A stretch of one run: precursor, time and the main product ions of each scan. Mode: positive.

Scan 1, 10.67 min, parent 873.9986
m/e|Int.
252.270|12
573.484|15
574.489|21
574.588|71
575.505|87
576.508|100
576.605|25
577.521|59
578.505|15
578.530|14
599.496|23
599.525|8
600.505|56
601.523|74
602.517|33
603.547|11
800.720|8
815.698|9
856.725|14
856.752|32
856.845|69
857.769|9

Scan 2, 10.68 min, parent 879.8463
m/e|Int.
576.506|4
577.517|19
578.523|62
579.527|100
580.529|79
581.539|6
582.546|4
603.533|6
604.539|31
605.542|64
606.545|56
862.784|7
876.984|2

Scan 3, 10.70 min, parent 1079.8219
m/e|Int.
116.968|3
184.073|2
195.036|76
1079.818|100

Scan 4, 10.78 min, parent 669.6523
m/e|Int.
147.116|2
161.132|2
162.136|2
244.214|2
369.351|24
370.355|83
371.359|100
372.362|46

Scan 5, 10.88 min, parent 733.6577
m/e|Int.
59.063|45
155.100|3
161.137|5
184.071|7
189.160|6
215.179|2
217.200|3
243.218|3
247.238|3
259.243|10
287.273|12
313.279|4
369.353|73
411.392|13
733.657|100

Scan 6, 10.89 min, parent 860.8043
m/e|Int.
289.291|1
537.522|1
551.493|2
551.519|2
559.508|2
561.524|27
563.542|45
565.552|6
573.485|2
575.509|11
577.522|9
579.522|2
579.539|3
587.538|36
589.558|8
601.519|8
602.526|1
603.538|21
617.578|1
843.784|15
860.797|100

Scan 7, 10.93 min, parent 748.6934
m/e|Int.
59.068|2
100.111|33
147.119|3
184.076|20
317.220|2
319.192|10
320.207|23
337.204|8
338.208|8
370.353|12
380.213|10
713.754|8
748.701|100

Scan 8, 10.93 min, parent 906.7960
m/e|Int.
577.519|28
578.522|4
579.528|4
603.536|15
604.539|52
605.544|74
606.555|76
607.559|100
608.570|6
609.572|6
632.569|4
633.578|26
889.813|6

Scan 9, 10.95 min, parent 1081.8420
m/e|Int.
116.969|5
184.072|6
195.036|85
370.362|2
797.663|5
1081.830|100

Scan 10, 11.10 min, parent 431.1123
m/e|Int.
116.968|15
134.978|3
195.037|77
237.084|100
431.112|11

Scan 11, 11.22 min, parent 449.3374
m/e|Int.
59.062|80
149.020|2
180.102|2
195.034|6
196.031|3
197.042|6
217.026|5
255.102|6
259.069|2
361.016|11
373.074|3
386.346|3
389.003|7
449.340|100

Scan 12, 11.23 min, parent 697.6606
m/e|Int.
59.062|30
95.086|1
147.118|4
179.179|1
189.167|2
258.228|3
262.258|2
369.354|5
397.385|34
398.387|59
580.536|15
582.552|15
600.472|2
680.510|2
680.648|1
697.664|100

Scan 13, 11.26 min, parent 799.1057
m/e|Int.
217.018|58
393.039|3
411.048|100
587.069|2
605.078|25
799.103|13

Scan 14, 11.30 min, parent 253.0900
m/e|Int.
59.063|40
114.953|3
116.968|71
134.979|6
152.989|2
195.037|100
253.093|9

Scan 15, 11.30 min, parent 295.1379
m/e|Int.
116.968|52
134.978|6
152.990|2
195.037|90
237.085|100
295.137|5

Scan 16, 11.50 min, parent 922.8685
m/e|Int.
369.349|1
509.461|1
523.469|3
537.487|5
551.506|3
565.518|2
577.514|1
579.539|2
593.564|1
607.566|7
621.583|18
623.589|2
635.596|4
649.611|19
651.603|3
651.632|1
663.632|9
677.638|7
819.035|1
837.668|2
837.694|2
922.880|100

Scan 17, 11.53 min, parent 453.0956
m/e|Int.
217.018|30
259.064|100
453.092|28

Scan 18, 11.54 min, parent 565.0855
m/e|Int.
195.036|23
268.950|3
310.997|5
329.008|12
353.040|3
371.055|100
565.084|12

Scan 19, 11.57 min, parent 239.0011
m/e|Int.
59.051|4
77.040|4
80.950|2
88.938|4
89.063|2
105.034|19
116.968|27
117.971|10
118.974|3
134.979|1
135.978|2
136.987|2
152.888|5
163.075|36
169.095|2
180.981|3
195.029|2
196.039|14
196.954|2
197.040|26
222.157|2
239.000|100

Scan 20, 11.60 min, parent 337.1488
m/e|Int.
59.062|37
104.992|5
116.968|4
126.091|4
128.952|3
143.115|3
143.120|2
172.980|3
186.992|6
195.036|9
201.047|12
216.972|2
237.081|5
254.988|2
255.049|3
268.994|9
277.021|10
277.123|7
279.094|100
298.902|3
319.181|5
337.148|34

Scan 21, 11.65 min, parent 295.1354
m/e|Int.
116.968|51
134.978|6
152.988|2
195.036|94
237.084|100
295.139|4

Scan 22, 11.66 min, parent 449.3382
m/e|Int.
59.062|84
107.969|2
116.967|4
195.037|17
196.039|4
213.197|2
239.001|8
254.092|4
254.972|2
255.010|4
255.073|2
255.092|5
255.122|2
272.976|3
306.932|3
361.041|3
368.338|2
386.344|2
387.091|5
414.353|3
432.307|2
449.338|100

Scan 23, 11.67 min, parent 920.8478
m/e|Int.
367.331|6
369.352|13
535.472|3
623.576|95
647.579|30
649.596|2
835.664|5
903.808|4
920.848|100

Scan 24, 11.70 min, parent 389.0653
m/e|Int.
116.968|26
134.979|4
195.036|100
371.054|21
389.064|7

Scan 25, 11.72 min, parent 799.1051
m/e|Int.
217.018|50
393.038|2
411.047|100
587.068|4
605.074|38
799.104|18

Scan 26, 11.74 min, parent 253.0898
m/e|Int.
59.063|43
88.937|2
114.952|2
116.968|68
134.978|6
152.989|2
195.036|100
253.090|12

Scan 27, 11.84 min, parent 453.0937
m/e|Int.
217.018|30
259.065|100
453.095|31

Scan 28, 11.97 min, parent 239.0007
m/e|Int.
59.051|3
62.984|1
77.040|2
80.948|2
88.938|2
89.060|1
98.976|1
105.034|14
114.952|1
116.968|27
117.971|8
118.974|2
134.979|1
152.891|3
160.989|2
163.075|27
180.979|5
195.035|3
196.039|7
196.953|1
197.041|23
239.001|100

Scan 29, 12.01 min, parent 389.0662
m/e|Int.
116.968|26
134.979|4
195.036|100
371.055|20
389.065|7

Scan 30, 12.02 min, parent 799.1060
m/e|Int.
217.018|52
393.035|3
411.047|100
587.061|4
605.075|30
799.104|17

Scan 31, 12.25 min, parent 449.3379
m/e|Int.
59.063|93
116.967|3
195.035|10
196.039|3
197.044|3
217.017|3
239.000|5
253.090|3
254.089|3
255.097|5
255.185|2
318.989|2
344.973|2
361.035|2
367.024|2
367.192|2
368.342|3
388.983|2
389.081|3
430.978|2
449.343|100

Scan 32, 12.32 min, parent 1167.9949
m/e|Int.
429.373|100
430.382|2
445.367|30
503.421|4
1167.998|77

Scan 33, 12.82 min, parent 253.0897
m/e|Int.
59.063|43
88.937|3
114.952|2
116.968|69
134.979|6
152.989|3
195.036|100
253.090|11

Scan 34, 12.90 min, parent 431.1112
m/e|Int.
116.968|15
134.979|3
195.036|66
237.083|100
431.113|9

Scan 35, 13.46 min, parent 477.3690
m/e|Int.
59.063|66
195.036|26
217.018|13
223.028|4
226.988|9
239.001|3
241.107|7
269.000|5
269.035|17
283.224|14
313.024|7
314.983|5
372.974|4
390.999|8
395.281|6
416.935|3
417.054|26
417.176|4
433.048|12
442.335|4
460.280|21
477.371|100

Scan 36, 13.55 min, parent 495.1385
m/e|Int.
217.018|17
239.001|8
259.065|100
301.076|12
301.138|8
330.975|2
344.990|2
413.267|24
434.955|2
495.142|40

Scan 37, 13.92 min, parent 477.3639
m/e|Int.
59.063|48
195.035|22
217.019|13
223.027|7
226.988|10
241.101|11
269.000|6
269.033|15
283.124|6
283.224|10
303.044|6
314.987|11
345.089|5
373.036|6
395.286|8
417.040|7
417.061|18
417.165|9
442.325|8
460.260|7
460.278|16
477.370|100

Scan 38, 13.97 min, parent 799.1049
m/e|Int.
217.018|55
393.035|3
411.047|100
587.063|4
605.075|33
799.104|19

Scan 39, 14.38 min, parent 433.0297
m/e|Int.
104.993|2
116.970|3
186.995|4
195.037|10
196.041|3
197.043|3
217.017|11
237.086|4
238.087|5
239.000|100
239.091|11
262.982|6
263.053|5
268.997|7
303.009|3
314.987|3
345.058|6
372.937|3
416.263|3
433.028|41

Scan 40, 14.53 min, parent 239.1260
m/e|Int.
59.051|12
77.041|12
80.950|8
88.938|6
98.976|5
105.034|57
116.968|100
117.972|34
118.973|7
133.087|4
134.981|6
136.985|4
152.889|8
160.987|6
163.076|100
179.000|4
180.979|16
195.035|8
196.040|35
196.955|4
197.041|94
222.161|4

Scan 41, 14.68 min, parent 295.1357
m/e|Int.
116.968|50
134.979|6
152.989|2
195.036|91
237.083|100
295.138|4

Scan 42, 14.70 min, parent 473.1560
m/e|Int.
116.969|13
134.978|4
195.037|84
237.084|100
279.094|15
413.266|3
473.159|18

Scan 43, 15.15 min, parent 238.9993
m/e|Int.
59.052|4
77.041|3
80.949|5
89.060|2
101.950|2
105.034|13
114.955|1
116.967|34
117.972|13
118.973|4
119.083|1
133.088|2
152.889|3
160.987|2
163.075|27
169.099|1
180.979|9
195.035|3
196.039|13
197.041|31
221.112|2
239.000|100

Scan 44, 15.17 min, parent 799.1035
m/e|Int.
217.018|50
393.040|3
411.047|100
587.065|4
605.077|32
799.105|18

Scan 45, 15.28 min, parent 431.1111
m/e|Int.
116.968|15
134.978|3
195.036|72
237.083|100
431.112|9

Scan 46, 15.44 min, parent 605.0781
m/e|Int.
217.018|100
411.046|90
605.077|11

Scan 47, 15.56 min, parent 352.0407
m/e|Int.
59.063|6
104.994|2
146.872|17
148.888|28
187.999|2
195.038|5
232.983|100
250.994|28
270.003|2
292.017|9
293.004|76
311.016|18
335.277|5
352.041|17

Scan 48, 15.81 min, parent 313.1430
m/e|Int.
59.063|7
62.984|3
65.041|2
91.056|81
105.029|14
107.969|3
121.029|3
144.986|2
149.023|100
187.033|6
205.088|24
217.021|2
226.989|17
239.072|4
269.037|20
271.937|2
294.988|2
295.108|2
295.228|3
296.187|5
296.209|3
313.145|41

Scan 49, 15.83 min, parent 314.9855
m/e|Int.
59.063|13
98.977|6
120.983|10
128.953|8
134.987|6
149.023|6
149.060|18
170.847|6
184.975|12
194.961|10
195.043|9
227.023|15
232.991|16
242.189|10
254.978|24
254.999|21
255.049|9
256.967|29
271.016|15
274.975|18
297.189|7
314.986|100

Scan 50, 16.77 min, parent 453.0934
m/e|Int.
217.018|32
259.065|100
453.094|30

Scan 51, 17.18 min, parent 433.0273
m/e|Int.
104.992|2
116.967|3
186.993|4
195.036|11
196.040|3
197.041|3
217.017|13
221.011|4
237.084|5
238.087|7
239.000|100
239.088|11
262.983|6
263.054|9
268.996|7
303.011|4
314.986|7
345.056|10
347.958|9
372.896|2
372.945|4
433.029|43

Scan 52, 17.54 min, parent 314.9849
m/e|Int.
59.062|7
98.975|5
105.031|5
116.968|4
128.953|5
149.061|9
159.032|5
184.980|7
194.959|14
195.007|6
227.025|12
232.935|5
232.990|13
254.974|13
254.987|7
255.000|7
255.050|4
256.966|20
274.971|5
284.966|5
298.265|5
314.987|100

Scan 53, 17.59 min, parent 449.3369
m/e|Int.
59.063|96
195.035|6
217.015|3
239.000|4
254.994|2
255.093|2
361.023|2
387.091|2
388.932|2
405.036|2
449.339|100

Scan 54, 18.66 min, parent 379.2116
m/e|Int.
98.976|3
149.023|12
154.933|8
172.944|9
196.942|8
198.960|3
214.954|100
216.951|8
220.945|3
232.963|11
256.965|27
257.001|11
257.970|5
258.944|12
258.964|27
260.958|4
274.978|5
275.012|11
276.963|9
298.951|6
318.956|6
319.004|10

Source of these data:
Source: Homo sapiens
Material: fasted plasma
Method: positive mode QTOF
Clinical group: healthy control
Data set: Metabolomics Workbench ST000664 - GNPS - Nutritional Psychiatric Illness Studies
